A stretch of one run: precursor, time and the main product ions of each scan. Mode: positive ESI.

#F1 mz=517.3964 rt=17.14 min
"ProductMz","Relative"
"431.384","10000"
"487.401","5054"
"364.293","2722"
"461.356","2465"
"362.268","1080"
"390.322","568"
"499.448","550"
"363.263","430"
"432.200","338"
"444.473","333"
"500.487","305"
"430.359","302"

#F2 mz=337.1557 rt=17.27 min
"ProductMz","Relative"
"319.347","10000"
"279.101","1273"
"211.134","1099"
"281.269","1011"
"215.259","1005"
"292.357","995"
"295.279","980"
"151.078","934"
"277.193","883"
"263.294","751"
"255.258","488"
"293.282","475"
"223.090","450"
"179.172","446"
"239.257","408"
"237.237","362"
"203.199","351"
"291.323","309"
"221.016","305"
"154.930","301"

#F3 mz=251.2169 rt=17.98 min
"ProductMz","Relative"
"235.188","10000"
"233.181","9888"
"217.185","4226"
"175.067","2542"
"234.131","2189"
"191.179","2056"
"181.094","1710"
"177.176","1182"
"123.041","990"
"215.069","899"
"95.118","841"
"153.167","762"
"109.083","727"
"135.122","660"
"149.157","590"
"155.981","550"
"205.163","519"
"111.009","501"
"113.067","479"
"99.126","475"
"191.955","410"
"137.062","407"
"182.098","404"
"163.098","403"
"220.046","378"
"165.926","369"
"222.114","348"

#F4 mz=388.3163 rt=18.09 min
"ProductMz","Relative"
"269.247","10000"
"128.954","311"

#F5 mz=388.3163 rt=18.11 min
"ProductMz","Relative"
"269.233","10000"
"371.377","4658"
"343.242","2527"
"328.317","1792"
"325.333","1389"
"332.367","878"
"352.930","645"
"163.157","545"
"270.290","525"
"360.292","467"
"91.025","416"
"155.091","365"
"379.901","343"
"265.116","313"
"112.998","311"

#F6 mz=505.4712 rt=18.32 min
"ProductMz","Relative"
"278.195","10000"
"364.316","4458"
"261.189","3247"
"487.416","1969"
"488.410","1807"
"243.236","1392"
"228.274","800"

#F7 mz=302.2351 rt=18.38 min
"ProductMz","Relative"
"285.226","10000"
"267.177","2676"
"149.054","494"
"161.117","450"
"187.174","415"
"201.164","398"
"197.139","371"
"175.127","327"
"134.961","326"

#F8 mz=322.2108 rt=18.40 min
"ProductMz","Relative"
"304.278","10000"
"305.262","7495"
"287.297","4231"
"263.270","3770"
"264.283","1512"
"165.130","944"
"97.045","600"
"219.175","517"
"149.082","501"
"235.221","480"
"269.204","468"
"224.195","460"
"277.201","434"
"259.252","429"
"217.147","389"
"250.220","376"
"286.357","346"
"311.992","336"
"170.185","332"
"238.290","329"

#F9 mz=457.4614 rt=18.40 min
"ProductMz","Relative"
"229.236","10000"
"230.239","5029"
"228.232","4585"
"398.328","666"
"286.111","635"
"403.345","585"
"267.115","507"
"157.155","444"
"96.018","429"

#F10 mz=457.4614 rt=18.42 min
"ProductMz","Relative"
"229.202","10000"
"230.185","5430"
"228.221","5186"

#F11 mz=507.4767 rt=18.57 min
"ProductMz","Relative"
"489.331","10000"
"422.416","4890"
"490.348","4590"
"449.128","3008"
"393.854","2927"
"447.457","2260"
"393.230","1877"
"281.241","1713"
"433.395","1533"
"280.219","1392"
"279.256","1376"
"475.286","1364"
"417.441","1237"
"419.412","1216"
"431.729","1105"
"401.287","1102"
"445.414","1085"
"225.077","1039"
"333.349","1003"
"303.320","946"
"461.403","922"
"443.455","895"
"491.254","848"
"421.387","827"
"462.477","822"
"277.264","794"
"278.340","792"
"240.079","779"
"339.157","773"
"465.183","761"
"262.329","729"
"375.268","729"
"382.310","725"
"336.283","686"
"365.312","660"
"187.141","621"

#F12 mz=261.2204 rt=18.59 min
"ProductMz","Relative"
"243.161","10000"
"163.084","1515"
"149.064","1185"
"135.024","798"
"173.163","750"
"120.989","609"
"147.035","576"
"159.042","563"
"187.115","559"
"233.156","516"
"161.088","511"
"177.089","467"
"175.170","384"
"133.030","320"
"201.217","311"

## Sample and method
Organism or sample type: Homo sapiens
Acquired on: LTQ Orbitrap Velos
Treatment: mock infection
Time: 18 hours
Material: Calu-3 2B4 cells
Method: lipidomics, positive mode
Project: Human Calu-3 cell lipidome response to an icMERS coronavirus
